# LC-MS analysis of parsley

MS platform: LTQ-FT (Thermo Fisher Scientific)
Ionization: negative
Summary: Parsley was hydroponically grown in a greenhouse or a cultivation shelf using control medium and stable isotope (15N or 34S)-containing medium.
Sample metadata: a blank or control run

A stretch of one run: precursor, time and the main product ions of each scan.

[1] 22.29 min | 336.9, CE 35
mz 191.0 intens 33
mz 207.0 intens 8
mz 244.8 intens 8
mz 246.8 intens 9
mz 267.9 intens 17
mz 291.1 intens 22
mz 293.1 intens 100
mz 303.2 intens 7
mz 318.8 intens 14

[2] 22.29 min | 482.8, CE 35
mz 226.0 intens 16
mz 253.1 intens 11
mz 394.8 intens 47
mz 411.5 intens 24
mz 437.4 intens 17
mz 438.9 intens 18
mz 451.8 intens 35
mz 453.7 intens 7
mz 463.9 intens 12
mz 473.6 intens 100

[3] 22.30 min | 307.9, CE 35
mz 143.0 intens 10
mz 218.1 intens 11
mz 240.0 intens 12
mz 260.1 intens 4
mz 261.0 intens 7
mz 264.0 intens 100
mz 289.0 intens 4
mz 290.0 intens 36

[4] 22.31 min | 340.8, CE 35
mz 204.8 intens 16
mz 248.1 intens 20
mz 249.0 intens 15
mz 273.0 intens 33
mz 282.1 intens 50
mz 294.7 intens 47
mz 297.2 intens 100
mz 305.4 intens 37
mz 321.9 intens 14
mz 322.9 intens 73
mz 324.9 intens 22
mz 332.5 intens 55
mz 337.5 intens 21
mz 340.9 intens 26

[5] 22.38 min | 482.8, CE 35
mz 245.2 intens 24
mz 336.9 intens 12
mz 375.3 intens 9
mz 418.0 intens 31
mz 437.2 intens 27
mz 438.8 intens 24
mz 459.7 intens 33
mz 464.8 intens 68
mz 465.6 intens 23
mz 473.4 intens 100

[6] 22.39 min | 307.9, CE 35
mz 161.0 intens 4
mz 218.0 intens 5
mz 261.3 intens 5
mz 262.2 intens 9
mz 263.8 intens 100
mz 277.1 intens 8
mz 289.7 intens 14

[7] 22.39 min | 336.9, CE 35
mz 190.9 intens 19
mz 243.9 intens 13
mz 245.0 intens 7
mz 262.8 intens 5
mz 290.1 intens 5
mz 290.8 intens 6
mz 293.0 intens 100
mz 308.7 intens 23
mz 319.0 intens 39

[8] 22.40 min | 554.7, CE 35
mz 435.2 intens 39
mz 487.2 intens 18
mz 493.3 intens 17
mz 495.9 intens 14
mz 508.6 intens 95
mz 518.2 intens 15
mz 521.1 intens 7
mz 531.2 intens 14
mz 531.8 intens 54
mz 536.2 intens 27
mz 536.9 intens 100
mz 547.1 intens 29
mz 547.7 intens 20

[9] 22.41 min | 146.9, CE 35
mz 103.0 intens 100
mz 119.0 intens 6

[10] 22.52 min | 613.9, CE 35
mz 373.9 intens 21
mz 524.3 intens 47
mz 567.6 intens 34
mz 584.3 intens 23
mz 596.1 intens 100
mz 604.8 intens 80

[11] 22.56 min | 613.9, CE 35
mz 477.7 intens 28
mz 552.7 intens 27
mz 568.8 intens 32
mz 585.9 intens 40
mz 595.8 intens 34
mz 596.9 intens 100
mz 598.9 intens 21
mz 604.8 intens 32

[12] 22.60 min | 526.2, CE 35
mz 190.8 intens 18
mz 372.1 intens 36
mz 436.1 intens 62
mz 442.9 intens 20
mz 457.8 intens 38
mz 463.8 intens 18
mz 468.2 intens 27
mz 473.5 intens 58
mz 479.8 intens 53
mz 480.8 intens 18
mz 481.9 intens 45
mz 494.8 intens 34
mz 501.7 intens 100
mz 509.0 intens 27
mz 510.2 intens 36
mz 518.0 intens 37

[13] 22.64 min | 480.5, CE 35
mz 331.9 intens 18
mz 335.3 intens 22
mz 350.1 intens 12
mz 391.5 intens 100
mz 412.0 intens 21
mz 427.2 intens 19
mz 433.9 intens 75
mz 435.1 intens 60
mz 462.9 intens 29

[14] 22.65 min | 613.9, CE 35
mz 523.6 intens 81
mz 525.7 intens 100
mz 552.9 intens 50
mz 559.6 intens 85
mz 569.8 intens 38
mz 572.2 intens 41
mz 582.1 intens 54
mz 591.2 intens 91
mz 595.7 intens 27
mz 604.1 intens 74
mz 605.1 intens 39

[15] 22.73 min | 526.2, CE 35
mz 391.7 intens 14
mz 434.0 intens 37
mz 435.8 intens 14
mz 480.9 intens 19
mz 484.6 intens 20
mz 490.0 intens 16
mz 490.9 intens 17
mz 494.5 intens 51
mz 495.6 intens 18
mz 502.7 intens 32
mz 506.3 intens 34
mz 507.8 intens 100
mz 508.8 intens 29

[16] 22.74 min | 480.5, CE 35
mz 307.2 intens 27
mz 326.9 intens 24
mz 366.0 intens 19
mz 391.6 intens 39
mz 406.1 intens 13
mz 408.8 intens 38
mz 433.8 intens 100
mz 435.1 intens 39
mz 436.1 intens 55
mz 461.9 intens 37
mz 462.8 intens 15
mz 471.5 intens 89

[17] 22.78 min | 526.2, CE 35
mz 438.9 intens 23
mz 458.7 intens 100
mz 480.8 intens 40
mz 502.8 intens 32
mz 504.1 intens 60

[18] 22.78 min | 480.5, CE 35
mz 321.1 intens 16
mz 388.1 intens 10
mz 392.1 intens 8
mz 433.8 intens 15
mz 435.1 intens 9
mz 435.7 intens 36
mz 445.9 intens 37
mz 452.6 intens 7
mz 461.9 intens 100
mz 471.0 intens 34
mz 471.8 intens 15

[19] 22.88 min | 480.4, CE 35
mz 235.8 intens 12
mz 237.9 intens 8
mz 306.9 intens 21
mz 331.1 intens 18
mz 388.1 intens 18
mz 389.5 intens 13
mz 390.8 intens 14
mz 391.7 intens 19
mz 411.8 intens 13
mz 412.7 intens 23
mz 433.9 intens 100
mz 435.7 intens 12
mz 437.1 intens 13
mz 447.9 intens 17
mz 456.8 intens 73
mz 461.7 intens 75
mz 463.8 intens 16
mz 470.9 intens 26

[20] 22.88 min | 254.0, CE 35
mz 191.1 intens 9
mz 205.8 intens 3
mz 207.2 intens 23
mz 208.1 intens 89
mz 210.1 intens 9
mz 225.5 intens 10
mz 236.0 intens 100
mz 238.1 intens 4
mz 239.2 intens 4

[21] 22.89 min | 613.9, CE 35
mz 466.5 intens 11
mz 484.8 intens 14
mz 526.0 intens 16
mz 528.8 intens 9
mz 551.7 intens 20
mz 579.4 intens 100
mz 590.7 intens 8
mz 593.7 intens 12
mz 595.8 intens 25

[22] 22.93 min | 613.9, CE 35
mz 467.8 intens 14
mz 523.5 intens 78
mz 545.5 intens 65
mz 550.1 intens 30
mz 576.0 intens 56
mz 577.6 intens 33
mz 590.9 intens 60
mz 595.6 intens 100

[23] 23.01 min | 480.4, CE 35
mz 293.1 intens 78
mz 374.2 intens 16
mz 389.9 intens 13
mz 393.0 intens 22
mz 429.0 intens 32
mz 434.8 intens 46
mz 435.7 intens 18
mz 442.3 intens 36
mz 443.5 intens 100
mz 461.9 intens 32
mz 462.7 intens 15
mz 472.7 intens 25

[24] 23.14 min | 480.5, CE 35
mz 207.7 intens 24
mz 299.3 intens 30
mz 391.7 intens 65
mz 432.7 intens 23
mz 433.5 intens 22
mz 434.2 intens 28
mz 435.0 intens 51
mz 444.9 intens 15
mz 463.1 intens 95
mz 463.8 intens 21
mz 472.0 intens 100
mz 480.7 intens 19

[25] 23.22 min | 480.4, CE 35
mz 281.0 intens 36
mz 342.2 intens 44
mz 351.1 intens 19
mz 391.9 intens 53
mz 401.5 intens 16
mz 405.8 intens 30
mz 417.5 intens 23
mz 418.2 intens 58
mz 436.0 intens 20
mz 458.8 intens 20
mz 462.0 intens 100
mz 462.9 intens 47
mz 470.6 intens 80

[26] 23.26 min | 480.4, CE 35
mz 238.0 intens 25
mz 256.1 intens 37
mz 281.1 intens 21
mz 405.5 intens 58
mz 417.1 intens 89
mz 418.2 intens 19
mz 433.9 intens 100
mz 435.8 intens 69
mz 461.8 intens 89
mz 462.8 intens 50

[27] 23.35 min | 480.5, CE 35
mz 240.1 intens 25
mz 365.8 intens 16
mz 391.0 intens 27
mz 392.0 intens 41
mz 462.0 intens 40
mz 462.8 intens 100
mz 471.5 intens 34

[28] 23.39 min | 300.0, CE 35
mz 205.1 intens 5
mz 206.8 intens 13
mz 218.0 intens 2
mz 228.2 intens 12
mz 231.8 intens 9
mz 252.9 intens 12
mz 254.1 intens 100
mz 255.0 intens 3
mz 255.7 intens 15
mz 264.1 intens 3
mz 281.7 intens 53
mz 282.3 intens 11
mz 283.1 intens 6
mz 284.2 intens 24

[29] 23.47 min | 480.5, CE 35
mz 273.3 intens 20
mz 352.9 intens 10
mz 427.4 intens 9
mz 433.8 intens 43
mz 434.9 intens 100
mz 437.0 intens 10
mz 439.3 intens 16
mz 457.0 intens 82
mz 461.8 intens 38
mz 463.1 intens 88

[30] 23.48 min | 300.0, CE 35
mz 200.1 intens 7
mz 207.1 intens 28
mz 226.0 intens 7
mz 227.9 intens 13
mz 231.9 intens 28
mz 233.0 intens 9
mz 253.1 intens 35
mz 254.0 intens 66
mz 255.9 intens 27
mz 270.1 intens 7
mz 281.4 intens 8
mz 282.1 intens 100
mz 282.9 intens 46
mz 284.1 intens 57

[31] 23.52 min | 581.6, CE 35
mz 449.7 intens 29
mz 491.7 intens 65
mz 507.8 intens 10
mz 535.0 intens 18
mz 558.3 intens 9
mz 572.5 intens 100

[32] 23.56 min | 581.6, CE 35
mz 359.0 intens 12
mz 505.7 intens 85
mz 508.9 intens 42
mz 535.6 intens 100
mz 565.6 intens 26
mz 579.8 intens 18

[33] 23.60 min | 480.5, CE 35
mz 165.0 intens 6
mz 383.7 intens 15
mz 393.2 intens 26
mz 433.9 intens 19
mz 435.2 intens 19
mz 436.8 intens 24
mz 448.3 intens 9
mz 457.6 intens 100
mz 462.8 intens 7
mz 471.9 intens 47

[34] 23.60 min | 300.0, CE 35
mz 207.1 intens 11
mz 208.4 intens 15
mz 213.1 intens 18
mz 214.9 intens 16
mz 231.7 intens 13
mz 253.2 intens 24
mz 254.1 intens 100
mz 256.2 intens 18
mz 282.0 intens 49
mz 283.2 intens 63
mz 284.2 intens 24

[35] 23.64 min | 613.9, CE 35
mz 557.9 intens 100
mz 568.0 intens 76
mz 568.9 intens 62
mz 570.2 intens 58

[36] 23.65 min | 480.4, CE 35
mz 169.3 intens 12
mz 352.9 intens 27
mz 389.5 intens 22
mz 404.8 intens 13
mz 405.8 intens 21
mz 410.9 intens 35
mz 435.0 intens 52
mz 436.6 intens 65
mz 443.9 intens 19
mz 451.0 intens 28
mz 457.5 intens 9
mz 462.0 intens 100
mz 462.8 intens 96
mz 464.8 intens 16
mz 475.9 intens 15

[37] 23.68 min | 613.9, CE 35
mz 523.4 intens 59
mz 539.8 intens 24
mz 550.5 intens 19
mz 567.6 intens 100
mz 595.3 intens 67
mz 596.4 intens 46
mz 606.1 intens 22
mz 613.8 intens 26

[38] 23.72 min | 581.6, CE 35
mz 359.4 intens 33
mz 518.6 intens 12
mz 535.8 intens 80
mz 551.9 intens 100
mz 571.2 intens 67

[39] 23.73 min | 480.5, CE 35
mz 310.1 intens 29
mz 364.0 intens 100
mz 389.9 intens 43
mz 392.9 intens 91
mz 407.0 intens 47
mz 411.9 intens 23
mz 433.9 intens 35
mz 435.0 intens 22
mz 444.1 intens 24
mz 444.9 intens 50
mz 457.5 intens 29
mz 463.1 intens 94
mz 471.4 intens 84

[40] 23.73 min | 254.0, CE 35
mz 205.9 intens 6
mz 207.0 intens 66
mz 208.1 intens 56
mz 210.0 intens 2
mz 221.9 intens 7
mz 235.9 intens 100
mz 236.5 intens 10

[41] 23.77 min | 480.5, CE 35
mz 435.6 intens 77
mz 462.1 intens 25
mz 464.5 intens 29
mz 465.8 intens 93
mz 471.3 intens 100
mz 480.6 intens 57

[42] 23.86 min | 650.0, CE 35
mz 466.1 intens 28
mz 603.7 intens 100
mz 605.0 intens 45
mz 613.9 intens 28
mz 617.8 intens 52
mz 632.4 intens 51

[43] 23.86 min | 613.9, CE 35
mz 538.0 intens 14
mz 577.6 intens 13
mz 583.1 intens 100
mz 595.6 intens 15
mz 605.2 intens 52

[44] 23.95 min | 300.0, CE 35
mz 141.1 intens 12
mz 155.2 intens 11
mz 207.1 intens 37
mz 231.9 intens 12
mz 242.8 intens 11
mz 246.3 intens 9
mz 253.6 intens 100
mz 254.2 intens 91
mz 256.1 intens 23
mz 257.1 intens 14
mz 280.0 intens 7
mz 281.0 intens 27
mz 281.8 intens 30
mz 282.8 intens 20
mz 284.2 intens 68

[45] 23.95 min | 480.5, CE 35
mz 224.0 intens 16
mz 345.0 intens 21
mz 376.0 intens 16
mz 378.1 intens 17
mz 389.0 intens 35
mz 392.0 intens 65
mz 406.0 intens 12
mz 419.0 intens 40
mz 433.6 intens 26
mz 435.2 intens 25
mz 461.8 intens 100
mz 480.7 intens 17

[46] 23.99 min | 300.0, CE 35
mz 187.9 intens 17
mz 207.1 intens 35
mz 210.8 intens 7
mz 211.8 intens 11
mz 214.1 intens 7
mz 225.2 intens 5
mz 240.1 intens 7
mz 253.1 intens 60
mz 254.0 intens 100
mz 256.0 intens 24
mz 272.1 intens 10
mz 279.1 intens 7
mz 281.3 intens 23
mz 282.0 intens 93
mz 283.1 intens 38
mz 283.8 intens 13
mz 285.1 intens 19

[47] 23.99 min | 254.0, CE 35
mz 169.0 intens 7
mz 178.8 intens 2
mz 181.0 intens 3
mz 207.1 intens 57
mz 208.1 intens 92
mz 224.2 intens 4
mz 226.1 intens 9
mz 235.9 intens 100

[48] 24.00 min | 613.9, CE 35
mz 480.1 intens 28
mz 539.5 intens 16
mz 540.8 intens 19
mz 568.0 intens 12
mz 580.4 intens 100
mz 584.4 intens 76
mz 596.5 intens 73

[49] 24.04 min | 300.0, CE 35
mz 154.0 intens 3
mz 181.0 intens 7
mz 207.1 intens 13
mz 208.0 intens 19
mz 212.0 intens 5
mz 228.2 intens 4
mz 232.0 intens 4
mz 237.1 intens 13
mz 239.0 intens 17
mz 253.1 intens 43
mz 254.1 intens 100
mz 255.6 intens 37
mz 272.9 intens 5
mz 281.3 intens 26
mz 282.0 intens 56
mz 283.4 intens 16
mz 284.0 intens 8

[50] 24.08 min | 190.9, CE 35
mz 146.8 intens 100

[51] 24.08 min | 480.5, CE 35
mz 191.0 intens 17
mz 335.0 intens 35
mz 390.9 intens 15
mz 392.2 intens 35
mz 396.0 intens 31
mz 418.1 intens 12
mz 423.8 intens 22
mz 433.9 intens 15
mz 435.7 intens 43
mz 437.0 intens 41
mz 442.6 intens 22
mz 449.4 intens 59
mz 457.5 intens 68
mz 462.9 intens 51
mz 464.9 intens 19
mz 470.4 intens 100
mz 472.9 intens 34
mz 473.6 intens 15
